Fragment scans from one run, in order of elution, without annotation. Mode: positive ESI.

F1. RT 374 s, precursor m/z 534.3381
vs (> 50 %): 534.338 | s (15–50 %): 457.350 | m (4–15 %): 89.059 133.086 177.111 395.225 531.324 531.359 531.831 531.860 532.328 | w (≤ 4 %): 85.099 117.089 125.063 131.079 141.160 155.102 175.132 188.104 210.109 221.146 232.134 239.152 452.395 458.369 517.343 532.368 532.824

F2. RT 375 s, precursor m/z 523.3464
vs (> 50 %): 521.309 | s (15–50 %): 85.099 89.058 117.089 133.085 141.163 161.120 177.111 184.069 | m (4–15 %): 93.071 107.087 111.079 115.079 138.097 166.089 171.099 188.104 199.199 223.131 223.152 227.129 337.284 344.203 395.227 401.252 490.308 498.284 520.312

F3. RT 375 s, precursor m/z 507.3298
vs (> 50 %): 507.329 | w (≤ 4 %): 85.099 89.061 137.066 145.100 147.079 161.093 171.060 173.076 177.105 184.073 199.205 226.172 243.112 243.140 243.163 251.165 253.189 313.746 315.230 337.264 359.244 421.215 422.224 487.331 488.350 504.326 505.341

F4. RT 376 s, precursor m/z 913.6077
vs (> 50 %): 913.606 | m (4–15 %): 909.617 910.616 911.628 | w (≤ 4 %): 89.058 133.089 211.071 317.170 370.298 378.224 413.332 435.216 443.321 444.274 465.230 471.248 480.223 483.338 515.264 539.208 559.277 559.330 560.284 675.426 866.231 910.707 911.015 911.429

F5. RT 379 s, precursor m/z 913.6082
vs (> 50 %): 913.609 | m (4–15 %): 909.620 | w (≤ 4 %): 89.058 133.083 910.615 911.625

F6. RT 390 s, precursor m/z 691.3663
vs (> 50 %): 691.366 | m (4–15 %): 133.087 571.420 572.427 689.418 689.454 | w (≤ 4 %): 89.061 115.077 155.106 184.071 203.139 265.186 268.160 288.690 294.196 343.251 364.215 391.273 401.228 455.321 517.338 573.435 599.328 611.469 688.405 688.536 689.356 689.520

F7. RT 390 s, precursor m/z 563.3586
vs (> 50 %): 561.398 563.358 | m (4–15 %): 141.164 177.111 265.145 | w (≤ 4 %): 81.067 85.101 89.061 109.099 117.093 133.084 142.125 149.145 175.137 182.095 207.103 221.131 257.186 277.181 291.218 298.023 311.138 398.230 425.252 463.323 560.331 560.886 561.467

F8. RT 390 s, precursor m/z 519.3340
vs (> 50 %): 517.371 519.333 | m (4–15 %): 85.100 89.061 133.084 177.112 | w (≤ 4 %): 95.088 99.117 117.089 131.068 141.164 155.099 199.139 199.202 200.178 212.180 224.115 351.194 364.189 381.233 443.329 448.279 473.325 499.355 500.386 516.324 516.828 517.830

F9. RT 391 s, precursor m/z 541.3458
vs (> 50 %): 541.348 | m (4–15 %): 89.061 117.090 232.130 538.328 539.364 | w (≤ 4 %): 85.099 113.093 122.063 123.077 131.073 133.084 139.078 141.158 177.113 184.139 188.101 211.135 221.131 227.126 254.137 265.159 301.711 329.209 513.154 523.363 525.275 538.851

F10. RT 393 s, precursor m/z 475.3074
vs (> 50 %): 473.346 475.305 | m (4–15 %): 87.043 89.060 99.081 108.085 117.089 133.084 177.112 472.294 | w (≤ 4 %): 85.100 102.068 115.074 135.115 141.165 157.097 175.111 175.134 184.132 188.104 232.134 233.173 249.183 277.102 442.340 455.351 457.329 472.794

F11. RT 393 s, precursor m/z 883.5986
vs (> 50 %): 883.598 | w (≤ 4 %): 177.113 485.316 507.300 557.316 879.641 880.594 880.664 881.534 881.617

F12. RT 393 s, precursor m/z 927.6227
vs (> 50 %): 927.623 | m (4–15 %): 923.664 925.637 | w (≤ 4 %): 115.075 351.247 355.220 405.262 441.361 453.304 455.210 455.281 465.321 481.370 485.322 486.323 501.306 507.312 525.299 631.401 632.391 633.420 673.396 681.426 682.432 923.577 924.625 924.679 925.229

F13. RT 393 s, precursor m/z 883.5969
vs (> 50 %): 883.598 | m (4–15 %): 879.640 | w (≤ 4 %): 133.082 551.328 879.535 880.602 881.498 881.583 881.612

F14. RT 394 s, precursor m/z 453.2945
vs (> 50 %): 453.293 | m (4–15 %): 85.100 89.060 133.084 450.285 450.785 451.313 451.329 451.377 | w (≤ 4 %): 87.042 93.073 99.078 103.073 119.083 121.104 138.106 171.057 173.096 177.110 187.141 233.158 261.158 279.706 293.144 301.218 339.283 365.149 437.377

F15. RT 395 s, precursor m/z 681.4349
vs (> 50 %): 681.432 | m (4–15 %): 351.251 493.327 679.442 | w (≤ 4 %): 85.100 131.087 159.116 177.116 177.163 207.108 213.119 213.155 245.139 259.107 335.259 352.248 399.211 477.322 494.318 517.398 619.427 661.432 663.418 665.435 677.434 678.448 678.942 679.930

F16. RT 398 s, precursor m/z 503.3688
vs (> 50 %): 108.085 117.090 175.133 501.339 | s (15–50 %): 87.045 137.105 157.125 166.128 233.176 | m (4–15 %): 97.064 99.078 101.056 101.096 115.074 146.112 175.100 193.147 195.152 204.153 291.223 310.233 349.263 361.189 367.268 425.317 443.346 465.340 500.370

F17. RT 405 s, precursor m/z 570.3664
vs (> 50 %): 570.366 | m (4–15 %): 89.060 133.082 141.164 553.426 568.376 | w (≤ 4 %): 85.100 115.055 141.109 153.085 156.060 161.096 166.084 175.097 175.143 177.109 241.147 249.160 286.213 364.211 421.801 427.272 552.865 554.436 567.378 567.886 567.930 568.857

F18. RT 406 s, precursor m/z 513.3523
vs (> 50 %): 185.115 511.331 513.351 | s (15–50 %): 81.031 115.074 117.091 141.165 153.089 173.080 175.136 231.157 255.234 363.171 387.236 389.244 445.269 447.289 510.320 510.831 | m (4–15 %): 81.072 135.118 215.154 311.183 353.259 388.250 455.312 504.336 510.394

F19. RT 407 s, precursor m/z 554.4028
vs (> 50 %): 108.085 117.091 175.132 | s (15–50 %): 89.057 101.094 103.074 130.101 137.103 146.112 157.123 159.119 166.126 188.142 195.155 197.144 226.167 231.160 233.174 255.232 551.375 | m (4–15 %): 101.077 115.074 133.085 195.117 255.190 291.215 551.348 551.854

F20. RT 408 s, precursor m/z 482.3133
vs (> 50 %): 482.314 | m (4–15 %): 479.305 479.348 480.327 | w (≤ 4 %): 85.101 89.062 90.063 117.087 125.133 133.085 141.165 157.100 159.121 175.111 177.115 189.162 215.180 217.160 257.151 265.167 281.051 286.209 297.163 362.255 371.088 425.315 463.307 479.805

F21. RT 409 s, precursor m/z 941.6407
vs (> 50 %): 941.640 | m (4–15 %): 937.599 937.692 | w (≤ 4 %): 87.037 103.066 189.162 201.164 209.189 293.203 313.216 445.364 455.352 455.804 457.332 465.312 467.303 479.309 481.359 482.362 485.329 718.458 852.436 938.550 938.626 938.687 938.779 939.630 939.702

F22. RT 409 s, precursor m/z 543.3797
vs (> 50 %): 117.090 186.123 | s (15–50 %): 81.030 157.102 175.132 215.144 273.187 371.242 389.249 447.295 505.332 541.367 543.387 | m (4–15 %): 99.079 108.087 115.073 176.138 177.117 197.116 227.129 233.176 244.164 291.219 313.198 387.239 390.258 440.261 506.342

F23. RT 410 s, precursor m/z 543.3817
vs (> 50 %): 117.089 157.103 175.133 186.124 215.146 | s (15–50 %): 81.030 233.176 291.215 371.249 389.253 447.294 448.299 505.334 541.348 | m (4–15 %): 99.079 108.084 137.105 166.124 206.134 235.164 255.157 277.175 302.203 331.190 331.212 390.250 525.367 541.398

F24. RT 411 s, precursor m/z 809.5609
vs (> 50 %): 809.560 | w (≤ 4 %): 184.070 805.607 806.537 806.613 807.545

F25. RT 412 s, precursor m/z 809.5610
vs (> 50 %): 809.561 | w (≤ 4 %): 184.074 805.531 805.621 806.593 807.546 807.580

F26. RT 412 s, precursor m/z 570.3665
vs (> 50 %): 570.367 | m (4–15 %): 133.084 559.870 567.891 568.396 | w (≤ 4 %): 85.100 89.060 99.115 117.093 141.167 175.149 177.119 178.108 199.206 205.045 265.164 276.162 285.273 330.231 411.364 424.239 461.264 461.764 537.858 559.376 567.322 567.363 567.421

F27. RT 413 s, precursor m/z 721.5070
vs (> 50 %): 721.508 | w (≤ 4 %): 184.075 349.180 718.530 719.429

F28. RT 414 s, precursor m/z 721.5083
vs (> 50 %): 721.507 | w (≤ 4 %): 184.072 465.302 717.568 718.550 719.434

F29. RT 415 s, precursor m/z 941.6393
vs (> 50 %): 941.638 | w (≤ 4 %): 89.059 177.108 465.333 466.334 495.336 497.358 499.360 937.698 938.686 939.674

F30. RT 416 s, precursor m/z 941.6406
vs (> 50 %): 941.639 | m (4–15 %): 465.336 | w (≤ 4 %): 133.087 237.217 245.227 261.143 449.306 466.333 479.304 481.330 495.311 495.346 496.348 937.625 937.693 938.689 939.601 939.638 939.693
